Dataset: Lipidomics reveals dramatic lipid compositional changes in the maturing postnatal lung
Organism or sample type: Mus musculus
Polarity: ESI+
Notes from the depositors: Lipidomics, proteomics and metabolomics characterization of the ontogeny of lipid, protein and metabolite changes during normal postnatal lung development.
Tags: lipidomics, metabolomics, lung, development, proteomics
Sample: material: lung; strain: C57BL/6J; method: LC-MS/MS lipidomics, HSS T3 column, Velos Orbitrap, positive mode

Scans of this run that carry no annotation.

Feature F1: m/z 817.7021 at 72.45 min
184.0119 [100]
184.9768 [12]
185.9435 [4]
798.9402 [3]
799.6821 [18]
800.6492 [3]

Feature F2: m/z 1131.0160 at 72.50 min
549.4535 [19]
575.4794 [80]
577.4518 [93]
601.5483 [17]
603.5080 [56]
829.8429 [10]
831.7446 [65]
857.7074 [100]
859.8351 [18]
1114.0084 [9]

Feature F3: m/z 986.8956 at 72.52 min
600.5129 [16]
601.5310 [18]
687.6651 [22]
688.6531 [18]
689.6763 [25]
690.6582 [8]
691.7395 [10]
951.8945 [10]
969.1119 [7]
969.9135 [100]

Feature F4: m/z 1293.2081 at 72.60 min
377.3582 [34]
797.7906 [44]
875.2206 [42]
1039.6255 [51]
1041.7981 [63]
1081.8916 [44]
1178.4092 [36]
1205.3645 [58]
1258.2655 [77]
1275.3932 [100]

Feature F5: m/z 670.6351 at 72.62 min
369.4558 [18]
370.3907 [43]
371.3434 [37]
610.4118 [15]
611.2229 [12]
634.4902 [13]
635.5482 [10]
652.5779 [100]
653.6032 [49]
654.5701 [12]

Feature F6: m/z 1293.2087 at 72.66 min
1040.8766 [37]
1042.9751 [35]
1043.8462 [46]
1083.7891 [26]
1113.2198 [37]
1199.2441 [29]
1235.5966 [35]
1259.3926 [71]
1263.6541 [28]
1277.2455 [100]

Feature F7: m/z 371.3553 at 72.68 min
162.0989 [58]
204.1090 [62]
234.2193 [63]
235.1099 [61]
244.1228 [90]
245.1301 [100]
259.1472 [55]
260.1813 [56]
289.2114 [69]
328.9256 [93]

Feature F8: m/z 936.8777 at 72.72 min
578.5886 [40]
579.5607 [36]
606.6134 [60]
607.5969 [64]
634.6461 [75]
635.6493 [100]
636.6515 [63]
637.6382 [73]
662.6666 [52]
663.6721 [70]

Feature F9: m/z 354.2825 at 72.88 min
103.0732 [100]
175.0707 [65]
337.2292 [32]

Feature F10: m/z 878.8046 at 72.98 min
576.7264 [5]
577.5677 [92]
578.5569 [38]
579.5590 [85]
580.5589 [4]
603.5607 [6]
604.6177 [23]
605.5750 [100]
606.5266 [4]
861.8040 [18]

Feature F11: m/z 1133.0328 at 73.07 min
575.5051 [14]
577.5374 [100]
579.5675 [17]
603.5375 [30]
605.6517 [28]
831.8447 [25]
833.7830 [29]
859.8611 [94]
1115.0032 [8]
1116.1238 [9]

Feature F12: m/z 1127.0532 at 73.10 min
483.5178 [6]
577.6102 [5]
613.5824 [5]
619.6833 [7]
749.7817 [5]
817.7700 [8]
885.9188 [5]
954.0519 [7]
1109.1589 [22]
1109.9833 [100]

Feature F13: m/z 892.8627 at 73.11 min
146.9806 [28]
184.0720 [100]
262.2508 [44]
264.2664 [28]
482.7175 [8]
577.5132 [12]
591.5290 [9]
593.5447 [12]
619.5619 [10]
709.6074 [18]

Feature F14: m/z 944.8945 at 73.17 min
577.6478 [20]
599.6148 [23]
603.5424 [20]
629.6953 [16]
645.6047 [41]
647.7772 [28]
671.6692 [23]
885.7581 [17]
926.8248 [56]
927.8385 [100]

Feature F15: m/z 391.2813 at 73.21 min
113.1094 [37]
148.9431 [95]
166.9775 [22]
261.0670 [17]
279.0747 [100]
331.2569 [3]
373.2625 [14]
374.2564 [6]

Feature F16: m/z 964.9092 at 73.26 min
578.5588 [85]
579.5612 [66]
606.5784 [31]
607.6727 [30]
662.6389 [32]
663.6675 [53]
664.6937 [59]
665.6484 [76]
690.7872 [70]
691.7014 [100]

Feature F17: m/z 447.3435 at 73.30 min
85.0634 [20]
99.0608 [14]
141.0023 [62]
148.9096 [5]
287.8326 [3]
289.0233 [100]
307.1706 [26]
429.3846 [3]
431.0774 [3]

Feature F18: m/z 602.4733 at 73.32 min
156.1488 [30]
245.2320 [17]
263.2077 [22]
264.3171 [17]
265.2478 [65]
319.2364 [24]
528.5070 [18]
546.5677 [26]
584.4041 [100]
585.5067 [28]

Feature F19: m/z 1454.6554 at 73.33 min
833.6552 [51]
951.5647 [39]
1199.9847 [100]
1297.7516 [50]
1381.1971 [68]
1385.2479 [38]
1399.7487 [37]
1400.4237 [39]
1437.4987 [89]
1438.8132 [34]

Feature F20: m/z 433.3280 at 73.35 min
85.1174 [39]
127.0405 [59]
141.0642 [66]
275.0466 [99]
289.1667 [100]
293.1490 [34]
307.2468 [33]
320.8654 [68]
322.9374 [37]
415.3060 [41]

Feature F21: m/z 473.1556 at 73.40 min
103.0748 [6]
116.9673 [36]
134.9769 [3]
167.1531 [3]
195.0347 [100]
237.0813 [12]
263.0447 [2]
305.0921 [8]
361.1537 [16]
417.2172 [7]

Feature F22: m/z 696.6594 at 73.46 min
311.3215 [7]
369.2524 [100]
635.3954 [5]
638.6155 [9]
639.5272 [6]
640.4080 [7]
661.5128 [5]
678.5224 [61]
679.4275 [45]
680.2657 [7]

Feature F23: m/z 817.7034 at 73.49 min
183.9929 [100]
184.9621 [13]
185.9878 [3]
799.1271 [15]
799.7909 [23]
800.6030 [3]

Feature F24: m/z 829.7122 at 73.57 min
183.9928 [100]
185.0202 [2]
499.5105 [2]
573.5590 [6]
601.5100 [4]
688.8119 [5]
811.7279 [34]

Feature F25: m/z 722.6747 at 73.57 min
124.9995 [10]
133.0856 [7]
159.8379 [6]
184.0721 [100]
185.0751 [21]
186.0754 [10]
244.8246 [6]
299.7349 [6]
360.1874 [6]
367.4030 [6]

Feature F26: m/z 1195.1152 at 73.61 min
347.1554 [7]
409.4290 [8]
483.4094 [7]
533.5629 [6]
551.6332 [6]
1021.9292 [14]
1149.4840 [6]
1176.5560 [6]
1177.2289 [19]
1178.0833 [100]

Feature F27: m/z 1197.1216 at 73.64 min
395.2342 [6]
474.5360 [5]
681.8005 [5]
739.6064 [8]
781.7926 [5]
819.9768 [6]
907.9200 [5]
1179.2106 [31]
1180.1243 [100]
1180.8893 [6]

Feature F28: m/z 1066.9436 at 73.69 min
653.6055 [16]
681.6399 [16]
717.7949 [10]
719.8530 [15]
745.8987 [12]
771.8069 [8]
1032.1866 [8]
1049.0774 [35]
1050.0093 [100]
1051.2780 [7]

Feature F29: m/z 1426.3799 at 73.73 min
447.3956 [100]
1288.6646 [47]
1381.4253 [68]
1409.4312 [67]

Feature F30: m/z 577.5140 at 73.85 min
135.1785 [6]
149.0945 [6]
239.1671 [27]
247.1682 [10]
265.1596 [57]
313.2842 [13]
321.1866 [18]
503.4170 [10]
559.4178 [31]
577.5077 [100]

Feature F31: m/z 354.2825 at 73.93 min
103.0733 [100]
175.0339 [65]
336.3246 [8]
337.2059 [33]

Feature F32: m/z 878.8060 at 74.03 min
576.7114 [8]
577.5385 [89]
578.5261 [39]
579.5272 [86]
580.5291 [5]
603.5591 [6]
604.6149 [22]
605.5527 [100]
606.3455 [5]
861.7659 [15]

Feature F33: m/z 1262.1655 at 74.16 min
287.3133 [7]
297.3073 [7]
477.5652 [7]
531.5559 [10]
645.6686 [7]
749.7542 [7]
769.6055 [8]
1203.1732 [7]
1245.4796 [46]
1246.2657 [100]

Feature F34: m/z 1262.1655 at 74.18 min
299.1587 [9]
829.7476 [16]
1007.7372 [36]
1139.0106 [10]
1174.4935 [9]
1200.2416 [9]
1202.4365 [12]
1227.2250 [26]
1231.8298 [18]
1244.2858 [100]

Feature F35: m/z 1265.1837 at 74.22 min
478.4460 [7]
484.4510 [4]
491.5121 [4]
696.8641 [6]
703.8811 [4]
727.6941 [4]
962.0094 [5]
1092.0051 [11]
1166.0251 [4]
1248.2239 [100]

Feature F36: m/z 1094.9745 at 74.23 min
773.8561 [17]
805.7328 [12]
821.8549 [19]
874.9497 [19]
1035.0105 [17]
1036.8757 [16]
1039.1906 [22]
1076.3160 [22]
1077.0496 [100]
1078.0935 [65]

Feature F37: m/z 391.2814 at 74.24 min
113.0879 [31]
148.9643 [98]
166.9872 [24]
261.1312 [19]
279.0818 [100]
294.3204 [2]
331.2419 [4]
345.2245 [2]
373.3276 [18]
374.4184 [4]

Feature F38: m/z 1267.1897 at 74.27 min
396.2343 [10]
479.6635 [13]
714.7422 [11]
792.9540 [10]
819.9399 [12]
1187.2715 [9]
1222.8530 [15]
1232.6702 [13]
1249.3975 [30]
1250.1500 [100]

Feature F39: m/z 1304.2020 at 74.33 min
605.5275 [17]
994.5574 [9]
1110.0099 [15]
1120.6948 [9]
1187.9789 [10]
1216.0569 [16]
1250.9105 [9]
1269.1525 [18]
1286.2288 [100]
1287.4646 [28]

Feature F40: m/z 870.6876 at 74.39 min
184.0034 [100]
549.4698 [2]
551.5634 [3]
573.5455 [10]
575.6091 [9]
597.4669 [8]
599.4720 [8]
608.5400 [4]
852.8502 [6]
853.7604 [29]

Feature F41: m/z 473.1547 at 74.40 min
103.0747 [2]
116.9674 [48]
134.9783 [3]
152.9868 [2]
195.0348 [100]
237.0813 [9]
263.0454 [2]
305.0921 [5]
361.1540 [10]
417.2161 [3]

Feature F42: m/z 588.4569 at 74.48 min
142.0920 [50]
265.2422 [8]
356.1396 [8]
528.3561 [10]
529.3306 [22]
543.4854 [8]
552.5453 [15]
553.3740 [13]
570.4062 [100]
571.3970 [63]

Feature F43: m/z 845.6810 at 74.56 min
184.0088 [100]
184.9704 [18]
186.0675 [3]
547.4922 [2]
548.4879 [4]
574.5704 [5]
600.6042 [3]
827.2190 [4]
827.8719 [17]
828.7888 [13]

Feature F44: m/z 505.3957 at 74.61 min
283.0903 [11]
343.2164 [7]
379.4121 [7]
445.1805 [22]
447.2915 [10]
470.4310 [7]
487.3831 [100]
488.3455 [48]
489.2480 [8]
497.2771 [7]

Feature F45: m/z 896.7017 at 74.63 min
183.9851 [37]
551.5223 [21]
575.5632 [9]
577.5673 [9]
597.5114 [14]
599.5085 [50]
601.5002 [14]
623.5580 [10]
879.0563 [16]
879.7556 [100]

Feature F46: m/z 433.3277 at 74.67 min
98.9837 [100]
149.0224 [52]
167.9662 [2]
189.1327 [2]
208.9518 [26]
210.9486 [30]
212.9457 [5]
320.9165 [5]
322.9145 [3]
388.6922 [2]

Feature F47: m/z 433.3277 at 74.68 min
85.1209 [34]
127.0716 [67]
141.1081 [60]
275.1135 [100]
289.0903 [96]
293.1016 [40]
307.1304 [31]
320.8797 [49]
322.9828 [48]
415.2959 [39]

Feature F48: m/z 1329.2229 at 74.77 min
599.8402 [16]
780.7778 [12]
952.0608 [10]
1174.4583 [16]
1246.0791 [12]
1272.3867 [14]
1288.0496 [14]
1311.1084 [18]
1312.3207 [100]
1314.3024 [20]

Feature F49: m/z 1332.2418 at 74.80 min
313.3604 [4]
665.6724 [4]
681.6697 [4]
1014.9835 [4]
1037.0896 [4]
1159.2606 [4]
1177.0565 [4]
1313.5586 [4]
1315.3354 [100]
1316.3260 [4]

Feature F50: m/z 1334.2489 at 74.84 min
532.4845 [5]
601.6010 [6]
818.8131 [6]
884.7601 [5]
1057.0896 [8]
1082.6466 [6]
1127.0988 [5]
1167.5713 [7]
1316.2684 [43]
1317.2587 [100]

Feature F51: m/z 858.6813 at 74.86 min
183.9896 [100]
196.1605 [11]
576.6610 [5]
601.8063 [6]
602.6971 [14]
689.7766 [3]
717.6815 [5]
800.6633 [4]
840.7539 [23]
841.8643 [8]

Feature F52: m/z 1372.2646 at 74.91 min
515.6840 [26]
760.6138 [26]
765.8147 [45]
941.5688 [28]
1116.9696 [23]
1120.3917 [41]
1269.3352 [24]
1312.5791 [27]
1354.3754 [100]
1355.5254 [48]

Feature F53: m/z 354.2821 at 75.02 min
103.0375 [100]
175.0256 [67]
336.3608 [8]
337.2040 [31]

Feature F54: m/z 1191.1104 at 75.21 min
491.3709 [15]
589.5867 [16]
838.7166 [24]
889.8964 [100]
917.9528 [33]
1053.2467 [17]
1131.0819 [17]
1132.1854 [15]
1133.6803 [17]
1173.2069 [91]

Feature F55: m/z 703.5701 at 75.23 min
184.0089 [100]
339.2381 [3]
340.2450 [3]
364.2168 [13]
365.2304 [11]
390.3091 [2]
643.5487 [3]
645.4451 [2]
685.5753 [22]
686.5577 [4]

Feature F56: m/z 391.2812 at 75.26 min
113.0499 [37]
148.9523 [100]
167.0047 [20]
233.1752 [2]
260.9205 [26]
279.0693 [99]
349.3199 [2]
373.2822 [14]
374.3470 [6]

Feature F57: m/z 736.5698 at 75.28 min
124.9991 [3]
184.0721 [100]
185.0756 [26]
186.0764 [11]

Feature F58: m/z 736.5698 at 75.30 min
184.0211 [100]
185.0114 [28]
186.0444 [13]
480.4667 [2]
552.5427 [3]
663.4791 [6]
700.5812 [2]
701.7251 [4]
718.5657 [11]
719.6145 [8]

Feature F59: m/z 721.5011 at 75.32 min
183.9814 [100]
184.9700 [15]
479.3913 [6]
503.3680 [7]
537.5599 [19]
597.4154 [9]
661.5336 [17]
664.5894 [7]
703.5865 [40]
704.5297 [9]

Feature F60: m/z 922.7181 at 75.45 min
575.6635 [15]
577.4362 [100]
601.5234 [30]
603.5614 [20]
621.4413 [18]
623.6919 [21]
649.5980 [56]
887.8241 [14]
904.8505 [49]
905.8298 [100]

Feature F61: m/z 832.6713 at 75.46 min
183.9913 [100]
184.9876 [5]
355.1098 [14]
575.7302 [4]
576.8430 [3]
594.2439 [3]
691.5118 [10]
773.6339 [14]
814.6287 [16]
815.4663 [4]

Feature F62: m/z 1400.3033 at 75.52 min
347.2806 [7]
407.4375 [6]
625.8605 [6]
818.7823 [6]
1233.1431 [8]
1301.4371 [7]
1313.2620 [6]
1381.3853 [10]
1382.5206 [20]
1383.3369 [100]

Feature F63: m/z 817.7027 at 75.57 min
183.9874 [100]
185.0785 [16]
186.0186 [6]
799.6727 [24]
800.8159 [2]

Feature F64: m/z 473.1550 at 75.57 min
103.0747 [5]
116.9674 [21]
195.0347 [100]
237.0815 [30]
361.1544 [10]
417.2168 [10]

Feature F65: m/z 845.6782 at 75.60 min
183.9707 [100]
184.9291 [18]
185.9850 [3]
548.5478 [4]
574.6626 [2]
704.6786 [2]
810.7123 [2]
827.7687 [16]
828.7318 [10]

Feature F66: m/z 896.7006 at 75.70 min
184.0144 [46]
551.5591 [17]
575.5381 [5]
597.5482 [13]
599.5721 [35]
601.5990 [13]
623.6012 [7]
861.7786 [6]
878.9611 [14]
879.7728 [100]

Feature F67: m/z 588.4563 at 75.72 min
141.9847 [42]
357.1172 [9]
373.2362 [9]
486.4302 [9]
512.9132 [10]
528.1352 [10]
530.4025 [15]
552.5240 [17]
570.5048 [100]
571.5160 [61]

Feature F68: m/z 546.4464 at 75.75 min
156.1505 [5]
447.3215 [100]
448.2377 [4]
472.3937 [6]
486.3406 [9]
488.3069 [9]
511.3437 [7]
518.4644 [5]
528.2951 [32]
529.3974 [60]

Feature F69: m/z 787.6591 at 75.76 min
183.9682 [100]
184.9918 [4]
769.6218 [22]

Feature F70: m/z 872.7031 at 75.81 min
183.9964 [19]
184.9939 [5]
210.1362 [4]
573.5407 [26]
575.4939 [58]
577.5252 [9]
599.5721 [43]
601.5443 [22]
837.8503 [9]
855.7756 [100]

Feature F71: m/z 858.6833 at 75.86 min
184.0015 [100]
196.1319 [7]
578.5443 [3]
601.5009 [4]
602.5090 [6]
717.8291 [3]
798.9430 [3]
799.7106 [3]
840.8899 [15]
841.7438 [9]

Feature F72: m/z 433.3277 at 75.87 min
127.0701 [53]
141.0840 [49]
148.9695 [17]
275.0623 [100]
289.1935 [82]
293.1604 [33]
320.9102 [66]
322.9023 [46]
415.3909 [27]
416.2784 [16]

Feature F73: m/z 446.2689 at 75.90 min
100.1115 [100]
177.8379 [5]
342.0190 [7]
360.0262 [12]

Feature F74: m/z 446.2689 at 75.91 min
142.1175 [10]
288.1376 [13]
342.2224 [8]
386.3515 [10]
388.2161 [10]
410.3129 [9]
411.2464 [13]
428.3187 [49]
429.3804 [65]
430.0589 [100]

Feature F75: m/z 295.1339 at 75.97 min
221.1584 [15]
222.2423 [13]
223.1318 [30]
235.0858 [36]
237.1029 [60]
238.1720 [37]
251.2278 [14]
252.2715 [22]
277.2431 [100]
278.2289 [22]

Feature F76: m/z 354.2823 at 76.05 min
103.0662 [100]
175.0650 [65]
336.3221 [7]
337.2325 [33]

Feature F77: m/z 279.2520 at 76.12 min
124.1114 [91]
138.1269 [43]
139.1221 [34]
150.1268 [43]
153.1376 [25]
164.1422 [100]
207.1840 [58]
222.1951 [59]
236.2105 [81]
279.2545 [92]

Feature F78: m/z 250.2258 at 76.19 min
138.0764 [100]
140.1089 [17]
153.1228 [30]
178.0840 [52]
179.1445 [31]
190.0740 [31]
192.1093 [6]
193.1046 [49]
232.1654 [21]
233.2114 [11]

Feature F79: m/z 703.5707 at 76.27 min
183.9989 [100]
184.8024 [3]
339.3577 [2]
364.2145 [10]
365.2767 [8]
390.3169 [2]
643.5780 [2]
685.6152 [24]
686.6858 [4]

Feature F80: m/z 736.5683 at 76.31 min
184.0722 [100]
185.0757 [25]
186.0764 [11]
736.5664 [2]

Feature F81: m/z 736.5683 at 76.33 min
184.0115 [100]
184.9922 [31]
186.0808 [12]
437.3855 [2]
663.4597 [8]
701.5889 [6]
718.6671 [12]
719.5968 [2]

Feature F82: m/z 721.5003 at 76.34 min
183.9511 [100]
184.9236 [12]
479.4359 [7]
483.4820 [9]
537.4586 [17]
580.5961 [7]
597.5385 [20]
661.4728 [17]
685.6678 [9]
703.6462 [52]

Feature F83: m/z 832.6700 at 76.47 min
184.0018 [100]
185.1213 [2]
355.0878 [8]
649.5525 [4]
691.7283 [3]
772.6334 [3]
773.5835 [15]
774.6024 [5]
814.7762 [11]
815.7280 [5]

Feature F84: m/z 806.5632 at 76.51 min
184.0030 [100]
420.4398 [10]
535.5378 [10]
665.6207 [14]
682.6429 [34]
683.6750 [10]
747.4619 [26]
748.5996 [35]
788.7285 [17]
789.7386 [12]

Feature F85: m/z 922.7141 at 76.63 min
577.4940 [69]
601.5594 [26]
607.7934 [21]
623.5879 [29]
625.6610 [23]
649.7069 [41]
837.7177 [40]
887.8456 [27]
905.0022 [34]
905.7704 [100]

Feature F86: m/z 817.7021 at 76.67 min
183.9827 [100]
184.9915 [13]
185.9787 [3]
676.6853 [2]
799.6458 [28]
800.5685 [2]

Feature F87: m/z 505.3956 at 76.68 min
380.0575 [11]
431.4091 [12]
445.2968 [22]
446.4597 [18]
447.2935 [48]
470.3539 [15]
487.3292 [100]
488.2072 [52]
488.9222 [10]
496.7165 [22]

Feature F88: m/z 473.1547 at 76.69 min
103.0747 [4]
116.9674 [38]
134.9777 [3]
195.0347 [100]
237.0811 [13]
305.0914 [4]
361.1535 [13]
417.2160 [6]

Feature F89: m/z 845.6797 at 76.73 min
183.9910 [100]
184.9847 [15]
186.0059 [3]
548.4980 [2]
574.6179 [2]
704.8738 [3]
827.7224 [15]
828.7792 [12]

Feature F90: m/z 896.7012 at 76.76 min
184.0030 [43]
551.6131 [16]
575.6501 [8]
597.5282 [9]
599.4783 [37]
601.6664 [10]
623.5620 [7]
861.8926 [7]
878.7830 [13]
879.7838 [100]

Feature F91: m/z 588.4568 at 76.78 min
142.0441 [63]
441.3111 [23]
458.3033 [17]
512.0577 [12]
528.3184 [16]
530.3102 [29]
553.4583 [12]
570.5338 [100]
571.4794 [74]
572.4716 [13]

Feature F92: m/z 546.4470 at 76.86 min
419.3679 [7]
447.3109 [100]
471.9611 [4]
486.2183 [11]
487.2614 [5]
510.4448 [4]
511.3526 [6]
527.6995 [6]
528.5047 [28]
529.4301 [49]

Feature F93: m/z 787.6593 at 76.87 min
184.0004 [100]
184.9371 [7]
769.6646 [22]
770.8457 [2]

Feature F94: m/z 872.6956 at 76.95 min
183.9638 [29]
184.9770 [6]
210.1298 [5]
573.4917 [28]
575.5132 [54]
577.5175 [12]
599.5084 [48]
601.5098 [24]
837.7263 [9]
855.7151 [100]

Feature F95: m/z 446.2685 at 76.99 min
100.1082 [9]
128.1201 [5]
142.0901 [5]
308.3434 [5]
347.2257 [6]
386.3778 [12]
388.3778 [6]
428.2114 [38]
429.2546 [46]
430.1349 [100]

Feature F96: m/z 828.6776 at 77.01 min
184.0263 [100]
480.2678 [3]
588.4725 [8]
687.6971 [17]
768.8706 [4]
769.6497 [18]
770.6199 [14]
794.7676 [3]
810.6934 [17]
811.6228 [5]

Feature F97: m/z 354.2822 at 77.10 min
103.0542 [100]
175.0876 [69]
336.4112 [9]
337.2328 [32]

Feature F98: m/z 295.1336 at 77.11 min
221.1400 [13]
222.1663 [10]
223.2355 [27]
235.1819 [31]
237.0614 [86]
238.2264 [34]
249.2137 [11]
253.2040 [11]
277.1924 [100]
278.1910 [15]

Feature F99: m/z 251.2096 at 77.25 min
139.1615 [26]
154.0877 [100]
179.0824 [22]
180.1090 [14]
191.1679 [45]
193.1284 [32]
194.1321 [53]
208.1675 [16]
233.1220 [56]
234.1555 [28]

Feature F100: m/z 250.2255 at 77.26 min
138.1133 [100]
140.0592 [24]
153.0864 [32]
178.1443 [54]
179.1186 [35]
190.1750 [35]
192.1799 [6]
193.1197 [55]
232.1912 [19]
233.2379 [17]
